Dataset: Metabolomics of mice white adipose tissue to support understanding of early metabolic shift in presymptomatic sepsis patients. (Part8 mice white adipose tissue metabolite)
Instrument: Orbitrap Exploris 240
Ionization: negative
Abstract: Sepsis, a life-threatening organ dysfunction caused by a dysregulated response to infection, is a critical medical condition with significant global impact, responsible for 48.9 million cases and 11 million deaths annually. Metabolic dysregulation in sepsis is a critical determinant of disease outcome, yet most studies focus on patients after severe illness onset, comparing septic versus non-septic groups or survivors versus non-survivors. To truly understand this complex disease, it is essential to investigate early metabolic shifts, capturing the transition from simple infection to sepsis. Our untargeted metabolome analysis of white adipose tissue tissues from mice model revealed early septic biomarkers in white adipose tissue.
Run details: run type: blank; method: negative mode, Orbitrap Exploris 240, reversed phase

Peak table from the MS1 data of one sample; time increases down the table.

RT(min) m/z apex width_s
11.29 156.895 3.4e4 13
11.29 186.114 3.1e4 4
11.29 320.834 3.0e4 18
11.29 766.694 2.9e4 5
11.29 344.864 2.9e4 12
11.30 199.887 3.9e4 10
11.30 204.974 3.5e4 12
11.30 222.841 3.3e4 6
11.30 292.883 3.3e4 7
11.30 147.935 3.3e4 4
11.31 325.907 3.8e4 16
11.31 321.872 3.6e4 12
11.31 690.749 3.5e4 14
11.31 204.897 2.8e4 9
11.31 522.776 2.6e4 10
11.31 786.674 2.6e4 4
11.33 257.920 4.8e4 20
11.33 187.873 3.7e4 7
11.33 178.904 3.5e4 14
11.33 606.788 3.3e4 6
11.33 451.809 3.1e4 6
11.33 208.977 3.0e4 7
11.33 630.764 2.9e4 5
11.34 266.896 4.4e4 56
11.34 517.780 3.6e4 47
11.34 418.846 3.2e4 23
11.34 189.940 3.0e4 3
11.34 466.796 3.0e4 3
11.35 199.851 4.0e4 9
11.35 259.872 3.6e4 13
11.35 157.863 3.5e4 13
11.35 165.894 3.3e4 5
11.35 130.940 3.2e4 17
11.36 384.935 4.4e4 23
11.36 414.851 3.4e4 12
11.36 206.855 3.4e4 24
11.36 220.945 3.0e4 7
11.36 493.819 2.6e4 7
11.37 426.829 4.4e4 69
11.37 539.825 3.2e4 21
